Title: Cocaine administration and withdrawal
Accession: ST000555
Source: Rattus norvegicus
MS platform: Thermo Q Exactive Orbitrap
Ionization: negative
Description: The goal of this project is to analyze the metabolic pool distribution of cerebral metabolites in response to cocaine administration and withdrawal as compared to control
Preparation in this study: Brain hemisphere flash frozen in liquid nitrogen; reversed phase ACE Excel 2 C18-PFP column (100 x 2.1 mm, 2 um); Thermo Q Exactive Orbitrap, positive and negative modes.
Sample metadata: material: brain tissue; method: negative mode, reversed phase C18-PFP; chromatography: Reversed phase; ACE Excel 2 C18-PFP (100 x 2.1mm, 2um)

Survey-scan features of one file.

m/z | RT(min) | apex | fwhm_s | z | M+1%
172.1 | 1.89 | 1.1e6 | 2 | 1 | 10
345.0 | 1.89 | 6.2e4 | 2 | 1 | 24
171.3 | 1.90 | 1.1e5 | 2 | - | -
245.2 | 1.90 | 5.3e4 | 2 | 1 | 13
549.2 | 1.92 | 9.0e4 | 2 | 1 | 21
164.0 | 1.92 | 5.7e5 | 2 | 1 | 10
274.0 | 1.94 | 5.2e5 | 2 | 1 | 13
217.0 | 1.96 | 9.8e4 | 2 | 1 | 10
222.1 | 1.96 | 6.9e4 | 3 | 1 | 14
680.3 | 1.99 | 6.6e4 | 2 | 1 | 33
345.2 | 2.01 | 1.1e5 | 2 | 1 | 15
313.1 | 2.03 | 7.4e4 | 2 | 1 | 14
235.1 | 2.04 | 1.1e5 | 2 | 1 | 15
173.0 | 2.04 | 8.2e4 | 2 | 1 | 20
258.1 | 2.05 | 2.3e5 | 2 | 1 | 10
518.2 | 2.05 | 4.6e5 | 2 | 1 | 23
777.1 | 2.05 | 8.3e4 | 2 | 1 | 48
188.0 | 2.10 | 4.4e5 | 2 | 1 | 13
326.1 | 2.10 | 1.4e5 | 2 | 1 | 17
363.1 | 2.10 | 1.1e5 | 2 | 1 | 16
515.0 | 2.10 | 6.9e4 | 2 | 1 | 25
518.2 | 2.12 | 9.1e4 | 2 | 1 | 22
683.0 | 2.12 | 6.0e4 | 2 | - | -
874.9 | 2.13 | 9.4e4 | 1 | - | -
356.2 | 2.14 | 2.6e6 | 2 | 1 | 18
712.9 | 2.14 | 1.3e6 | 2 | 1 | 37
712.2 | 2.14 | 2.5e5 | 2 | - | -
353.3 | 2.14 | 6.7e4 | 2 | 1 | 20
194.2 | 2.14 | 6.4e4 | 2 | - | -
208.1 | 2.14 | 2.9e6 | 2 | 1 | 12
564.9 | 2.14 | 7.2e5 | 2 | 1 | 28
722.0 | 2.14 | 2.3e5 | 2 | 1 | 31
417.1 | 2.15 | 4.6e5 | 2 | 1 | 33
207.2 | 2.15 | 2.9e5 | 3 | - | -
416.2 | 2.15 | 2.0e5 | 2 | - | -
574.0 | 2.15 | 1.4e5 | 2 | 1 | 26
395.3 | 2.15 | 5.3e4 | 2 | - | -
365.1 | 2.16 | 3.5e5 | 2 | 1 | 22
559.9 | 2.16 | 8.4e4 | 2 | 1 | 32
412.1 | 2.16 | 2.5e5 | 2 | 1 | 32
568.8 | 2.16 | 1.2e5 | 2 | 1 | 29
411.2 | 2.16 | 8.6e4 | 2 | - | -
203.1 | 2.17 | 2.2e6 | 2 | 1 | 14
407.0 | 2.17 | 7.3e5 | 2 | 1 | 22
544.1 | 2.17 | 2.3e5 | 2 | 1 | 32
429.2 | 2.17 | 7.3e4 | 2 | 1 | 31
272.1 | 2.18 | 1.5e5 | 2 | 1 | 12
633.3 | 2.18 | 1.4e5 | 2 | 1 | 33
427.3 | 2.18 | 8.5e4 | 2 | 1 | 28
241.1 | 2.18 | 5.9e4 | 2 | 1 | 12
258.1 | 2.19 | 6.3e4 | 2 | 1 | 12
356.1 | 2.22 | 3.3e5 | 2 | 1 | 19
712.9 | 2.22 | 7.4e4 | 1 | - | -
416.2 | 2.23 | 5.3e4 | 2 | 1 | 33
249.1 | 2.26 | 2.0e5 | 2 | 1 | 15
176.0 | 2.27 | 7.8e4 | 2 | 1 | 10
194.0 | 2.30 | 3.4e5 | 2 | 1 | 12
389.1 | 2.38 | 1.4e5 | 2 | 1 | 18
322.1 | 2.42 | 5.3e4 | 2 | 1 | 18
231.1 | 2.44 | 7.0e4 | 2 | 1 | 13
309.1 | 2.58 | 6.8e4 | 2 | 1 | 18
414.2 | 2.60 | 2.0e5 | 3 | 1 | 22
389.2 | 2.63 | 9.1e5 | 2 | 1 | 18
194.1 | 2.63 | 8.7e4 | 2 | 1 | 6
801.1 | 2.63 | 6.8e4 | 2 | 1 | 34
446.1 | 2.72 | 1.8e5 | 2 | 1 | 21
422.1 | 2.72 | 7.4e4 | 5 | 1 | 29
414.1 | 2.73 | 1.3e6 | 2 | 1 | 24
828.9 | 2.73 | 2.4e5 | 2 | 1 | 51
851.1 | 2.73 | 5.3e4 | 2 | 1 | 44
187.0 | 2.73 | 1.1e5 | 2 | 1 | 10
335.2 | 2.74 | 6.0e4 | 2 | 1 | 17
400.2 | 2.76 | 1.2e5 | 2 | 1 | 23
337.2 | 2.87 | 1.4e5 | 2 | 1 | 17
198.0 | 2.89 | 4.6e6 | 2 | 1 | 11
200.0 | 2.89 | 1.4e6 | 2 | 1 | 9
396.9 | 2.89 | 9.9e5 | 2 | 1 | 29
398.9 | 2.89 | 6.5e5 | 2 | 1 | 20
396.3 | 2.89 | 1.3e5 | 2 | - | -
620.2 | 2.89 | 9.7e4 | 2 | 1 | 30
419.1 | 2.89 | 9.6e4 | 2 | 1 | 25
818.9 | 2.89 | 7.4e4 | 2 | 1 | 50
618.2 | 2.89 | 6.8e4 | 2 | 1 | 41
822.9 | 2.89 | 5.9e4 | 2 | 1 | 50
421.1 | 2.89 | 5.6e4 | 2 | - | -
471.2 | 2.89 | 1.3e5 | 2 | 1 | 30
821.0 | 2.89 | 8.5e4 | 2 | 1 | 54
736.0 | 2.91 | 8.0e4 | 1 | 1 | 34
537.0 | 2.92 | 9.6e4 | 2 | 1 | 31
898.0 | 2.92 | 8.0e4 | 2 | 1 | 47
371.1 | 2.92 | 5.5e4 | 3 | 1 | 25
360.1 | 2.93 | 5.9e5 | 4 | 1 | 18
721.0 | 2.93 | 3.1e5 | 3 | 1 | 38
722.9 | 2.93 | 2.2e5 | 3 | 1 | 35
362.1 | 2.93 | 2.2e5 | 4 | 1 | 15
245.1 | 2.93 | 2.1e5 | 2 | 1 | 13
606.0 | 2.93 | 7.5e4 | 2 | 1 | 42
735.9 | 2.99 | 7.7e4 | 2 | 1 | 40
255.1 | 3.00 | 7.0e5 | 2 | 1 | 13
751.0 | 3.00 | 2.5e5 | 2 | 1 | 44
